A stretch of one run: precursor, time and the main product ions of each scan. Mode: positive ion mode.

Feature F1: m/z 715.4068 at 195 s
m/z:
98.975 229.052 237.056 245.047 255.067 257.083 267.035 267.068 271.062 275.058 283.062 285.078 303.324 308.095 345.028 349.145 367.156 385.171 603.038 668.121
Abund:
4.4 12.2 4.4 48.3 4.9 6.0 5.1 100.0 5.6 9.4 11.0 40.8 7.0 4.3 16.4 35.0 28.1 11.7 37.7 4.4

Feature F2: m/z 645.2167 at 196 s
m/z:
219.093 219.116 255.065 350.998 527.118 609.192
Abund:
6.5 4.1 16.6 100.0 22.9 5.5

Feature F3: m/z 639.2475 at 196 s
m/z:
124.112 142.906 162.035 178.146 229.075 241.110 247.087 269.106 290.013 303.344 310.191 333.174 351.185 369.195 387.206 410.217 586.081
Abund:
28.7 4.8 4.8 6.0 17.2 7.5 9.5 37.5 5.2 17.2 14.4 22.1 30.5 100.0 23.2 7.0 6.1

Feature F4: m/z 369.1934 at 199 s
m/z:
56.965 154.158 199.064 211.064 213.080 217.847 217.872 225.079 229.075 231.090 237.080 239.095 241.111 243.090 247.086 251.095 255.090 259.122 269.106 269.138 287.117 303.337 315.160 327.077 333.174 351.183 369.193
Abund:
7.8 5.4 6.2 7.3 12.1 7.9 10.2 4.5 51.9 11.4 4.4 6.9 18.4 7.1 22.2 19.7 7.9 12.7 100.0 5.9 19.3 4.7 4.2 19.9 64.9 80.5 93.1

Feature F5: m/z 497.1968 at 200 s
m/z:
51.070 93.071 229.832 242.154 256.169 285.208 303.322 425.106 453.131 455.149 467.147 497.196
Abund:
5.1 5.1 5.1 8.6 13.9 12.5 6.9 10.6 10.9 5.1 15.2 100.0

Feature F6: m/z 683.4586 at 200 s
m/z:
54.936 55.009 213.097 219.092 220.979 231.107 243.145 253.128 271.140 303.340 317.196 335.207 353.217 367.949 371.227
Abund:
5.6 5.7 9.3 20.0 6.4 10.1 9.4 36.9 19.7 7.8 12.9 65.1 100.0 6.8 35.9

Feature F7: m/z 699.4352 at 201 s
m/z:
229.075 247.086 251.096 269.106 287.116 333.173 351.184 369.195 387.205
Abund:
14.7 5.8 4.7 22.7 4.7 16.2 20.4 100.0 21.5

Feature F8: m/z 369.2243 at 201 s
m/z:
56.966 83.086 199.063 213.080 217.075 225.079 229.075 231.091 239.095 241.110 243.091 247.085 251.095 255.091 258.077 259.089 259.122 261.102 269.106 269.139 287.117 303.336 327.077 333.173 333.216 351.184 369.227
Abund:
8.7 5.1 5.4 16.9 6.7 5.8 57.8 11.3 7.8 19.9 4.7 21.9 24.6 7.0 6.9 4.0 15.8 4.2 100.0 5.1 21.7 4.8 13.7 63.9 4.1 95.2 87.9

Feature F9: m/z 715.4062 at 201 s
m/z:
229.052 245.047 257.084 267.068 275.058 285.078 349.146 367.156 385.165
Abund:
13.2 46.3 6.9 100.0 4.5 46.0 30.5 29.5 12.0

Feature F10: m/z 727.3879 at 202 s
m/z:
66.898 130.127 212.158 275.038 301.051 303.343 315.069 317.209 324.705 335.220 375.211 397.144 415.157 491.186 591.278
Abund:
4.2 4.4 4.5 6.0 6.3 13.9 14.1 12.1 4.6 5.3 100.0 28.7 17.8 7.3 9.7

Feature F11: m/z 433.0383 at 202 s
m/z:
69.071 150.037 162.037 176.052 178.032 179.040 181.977 186.037 201.048 202.055 203.042 203.063 204.048 207.997 213.048 218.208 221.050 230.050 231.059 231.270 234.015 249.025 273.069 277.019 300.996 303.337 312.996 331.006 373.015 433.036
Abund:
4.3 7.4 56.5 15.6 89.7 10.4 6.9 48.0 13.9 14.1 7.3 28.1 19.8 6.8 22.1 20.0 4.1 7.1 5.0 4.7 34.4 7.7 11.4 16.5 35.8 7.0 100.0 10.9 13.6 61.9

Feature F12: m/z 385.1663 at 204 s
m/z:
146.060 156.019 188.070 198.128 219.089 219.114 245.047 257.083 267.067 285.078 303.334 314.093 329.119 339.101 342.087 349.147 357.112 367.155
Abund:
32.5 14.1 46.3 99.7 26.2 37.4 32.4 20.0 100.0 55.0 19.6 27.3 19.2 32.8 44.3 21.2 56.6 25.7

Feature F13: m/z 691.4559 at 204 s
m/z:
57.034 299.107 303.334 353.230 354.234 361.214 508.234 625.202 679.816
Abund:
6.6 6.5 14.9 100.0 9.0 18.9 8.2 7.6 7.4

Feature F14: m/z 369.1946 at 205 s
m/z:
55.055 56.966 183.099 199.064 211.065 213.079 225.080 229.075 231.091 239.095 241.111 243.090 247.085 251.096 255.091 258.077 259.121 269.106 287.117 303.342 315.160 327.077 333.173 351.183 369.194
Abund:
3.5 4.3 3.4 5.3 4.5 9.5 5.1 48.7 7.5 3.7 16.8 4.8 25.0 15.6 6.7 4.4 9.4 84.2 14.7 5.0 4.0 8.1 48.2 60.9 100.0

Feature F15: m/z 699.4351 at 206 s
m/z:
229.075 247.085 269.106 333.173 351.184 369.195 387.205
Abund:
23.3 8.3 6.2 11.3 13.5 100.0 7.2

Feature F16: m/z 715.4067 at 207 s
m/z:
227.037 243.031 245.047 263.057 267.068 268.064 273.042 275.057 285.079 331.136 349.146 367.157 385.166
Abund:
5.8 4.2 100.0 4.2 21.8 5.0 6.6 11.5 9.5 4.8 47.8 36.6 19.6

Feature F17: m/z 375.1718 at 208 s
m/z:
173.060 174.067 190.966 216.899 216.925 226.158 227.162 229.054 253.054 303.313 303.345 311.107 339.100 357.113 375.169
Abund:
3.2 5.6 2.7 14.4 6.0 4.7 7.8 5.9 8.0 3.4 2.9 12.8 24.6 19.9 100.0

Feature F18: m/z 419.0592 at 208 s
m/z:
57.070 58.028 164.016 164.056 165.024 178.032 178.068 179.040 190.068 206.063 207.071 214.069 219.102 298.980 303.321 312.995 326.935 341.027 359.037 419.057
Abund:
8.0 4.1 6.7 5.1 10.1 36.3 5.0 26.6 7.3 21.7 40.2 5.3 20.7 12.5 5.8 11.6 4.6 15.8 5.2 100.0

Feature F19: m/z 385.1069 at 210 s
m/z:
63.981 109.057 217.865 229.052 229.075 251.929 267.070 285.077 298.099 303.300 303.336 311.106 314.095 329.117 339.101 342.088 349.143 356.104 357.112 367.096 367.152 370.081 385.107
Abund:
2.2 2.4 15.0 3.6 3.1 2.5 12.8 5.5 3.1 3.8 4.6 6.8 6.4 7.3 9.2 15.6 2.9 4.6 24.0 2.6 4.2 4.7 100.0

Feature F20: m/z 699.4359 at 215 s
m/z:
100.041 138.126 226.958 239.096 241.111 251.095 257.106 269.107 269.321 303.341 333.176 351.185 361.214 369.143 369.195 375.885 387.205
Abund:
5.3 5.9 6.3 8.0 9.4 7.3 6.9 26.7 5.6 6.8 12.4 20.1 4.9 6.9 100.0 6.2 36.9

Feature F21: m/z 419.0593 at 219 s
m/z:
57.070 148.022 162.037 164.016 165.024 178.032 179.040 186.038 190.068 206.063 207.071 207.094 214.069 230.087 231.094 241.080 259.091 262.046 286.980 298.981 303.328 312.996 316.990 319.111 329.028 331.007 341.028 359.040 419.059
Abund:
3.4 2.8 5.9 26.2 8.2 20.7 24.2 3.1 6.3 17.7 48.8 2.2 3.8 2.8 3.5 2.7 4.5 3.7 7.5 4.2 6.1 9.4 3.3 4.6 5.2 2.9 17.5 4.3 100.0

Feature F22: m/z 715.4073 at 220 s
m/z:
229.052 241.052 255.067 257.083 267.068 283.063 285.078 303.323 349.147 367.157 385.167
Abund:
13.5 4.5 7.0 18.6 100.0 5.2 48.3 4.6 20.9 33.5 53.0

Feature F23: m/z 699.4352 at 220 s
m/z:
241.110 255.090 269.106 287.116 351.184 369.195 387.205
Abund:
5.4 6.2 23.3 4.3 12.1 100.0 23.0

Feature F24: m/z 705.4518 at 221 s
m/z:
57.034 186.819 253.055 257.066 265.054 275.076 293.085 303.320 303.356 375.163 375.211 377.378 411.165 433.184 451.195 652.470
Abund:
5.8 5.1 6.4 6.1 7.0 19.7 23.6 14.9 6.0 27.0 100.0 7.1 10.4 9.8 9.0 6.3

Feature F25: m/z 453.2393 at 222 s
m/z:
53.967 57.070 61.000 151.974 171.056 200.158 217.072 233.112 250.749 294.858 299.104 301.119 303.334 323.176 422.903 453.242
Abund:
5.7 7.6 7.9 6.4 23.6 6.3 51.0 6.8 7.0 7.0 15.1 21.5 18.2 10.9 8.7 100.0

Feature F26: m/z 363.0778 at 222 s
m/z:
52.993 136.062 219.105 236.119 241.006 256.018 263.129 284.097 303.321 363.076
Abund:
5.0 10.7 16.2 6.3 5.2 11.0 22.5 6.6 6.6 100.0

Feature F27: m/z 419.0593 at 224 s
m/z:
165.024 178.032 190.069 206.063 207.071 214.068 229.079 230.087 231.095 232.079 241.080 259.090 262.045 329.027 341.028 359.038 419.059
Abund:
4.2 21.5 14.1 47.8 100.0 10.8 4.4 4.4 5.5 6.5 6.5 6.7 8.5 10.6 42.5 10.7 98.2

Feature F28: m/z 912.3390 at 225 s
m/z:
87.939 246.964 303.325 503.198 506.243 599.071 666.377 756.141 884.340 912.335
Abund:
5.7 5.2 8.9 8.4 7.0 6.3 5.7 5.5 18.8 100.0

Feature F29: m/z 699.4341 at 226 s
m/z:
241.112 251.097 269.106 303.327 333.174 351.186 369.195 387.205 410.220 699.428
Abund:
4.9 5.5 22.0 6.6 6.7 19.7 100.0 40.3 5.1 4.7

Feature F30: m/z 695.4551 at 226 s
m/z:
88.035 219.084 219.108 303.326 565.745 695.458
Abund:
5.9 11.2 12.2 8.4 7.0 100.0

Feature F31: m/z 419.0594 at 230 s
m/z:
57.071 148.022 164.016 165.024 172.021 189.048 190.032 207.070 217.761 219.997 232.206 263.004 286.981 298.981 316.991 335.001 419.059
Abund:
45.4 31.9 23.2 100.0 9.8 8.2 8.5 4.9 11.2 9.9 7.3 4.7 14.6 44.4 8.0 9.5 60.0

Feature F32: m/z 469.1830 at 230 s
m/z:
133.065 150.023 158.977 176.943 196.016 219.100 239.022 241.005 303.331 319.115 384.947 426.957 469.183
Abund:
100.0 8.3 5.1 10.1 10.9 11.0 8.5 5.1 4.7 26.8 4.4 10.0 72.2

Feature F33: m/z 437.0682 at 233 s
m/z:
57.070 88.925 128.068 178.032 179.040 180.027 219.093 219.115 231.059 303.336 304.989 316.990 335.001 437.070
Abund:
12.1 4.8 4.9 40.7 23.6 14.6 19.4 5.6 6.4 8.2 10.4 17.0 9.4 100.0

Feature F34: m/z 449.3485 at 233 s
m/z:
57.071 74.097 293.185 302.186 376.259
Abund:
12.5 99.9 4.2 8.7 100.0

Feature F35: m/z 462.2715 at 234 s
m/z:
136.062 193.122 462.273
Abund:
100.0 22.0 17.9

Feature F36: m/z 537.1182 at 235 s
m/z:
216.930 216.957 267.065 271.060 303.330
Abund:
8.6 10.3 100.0 26.7 4.6

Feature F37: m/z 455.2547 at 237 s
m/z:
59.058 65.901 86.963 97.100 108.022 118.006 139.084 150.022 157.000 196.015 251.931 301.118 303.324 306.347 325.192 381.182 437.245 455.255
Abund:
2.7 2.7 2.9 2.8 2.9 4.2 4.4 2.7 2.8 3.3 4.9 3.6 4.2 2.9 11.7 3.9 5.4 100.0

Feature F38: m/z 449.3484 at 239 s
m/z:
57.071 74.097 293.186 302.186 376.259
Abund:
11.3 92.8 5.1 8.5 100.0

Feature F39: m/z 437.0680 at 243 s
m/z:
57.071 150.038 162.037 178.032 179.040 180.027 180.043 181.036 186.037 202.057 203.063 213.048 218.031 231.058 236.011 303.318 304.990 316.990 335.002 353.010 437.069
Abund:
31.0 5.2 18.3 40.4 90.4 6.5 9.3 21.8 11.7 4.2 5.4 5.3 23.6 7.3 9.5 5.8 11.8 54.8 12.7 6.3 100.0

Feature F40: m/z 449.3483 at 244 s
m/z:
57.071 74.097 293.186 302.186 376.259
Abund:
11.3 94.0 4.2 8.0 100.0

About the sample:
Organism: Staphylococcus
Acquired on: Q Exactive HF
Preparation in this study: Butanol extraction of culture supernatant; LC-MS/MS on Q Exactive HF.
Study: Staphylococcus epidermidis antimicrobial peptides and heterologous BGC knockout
Repository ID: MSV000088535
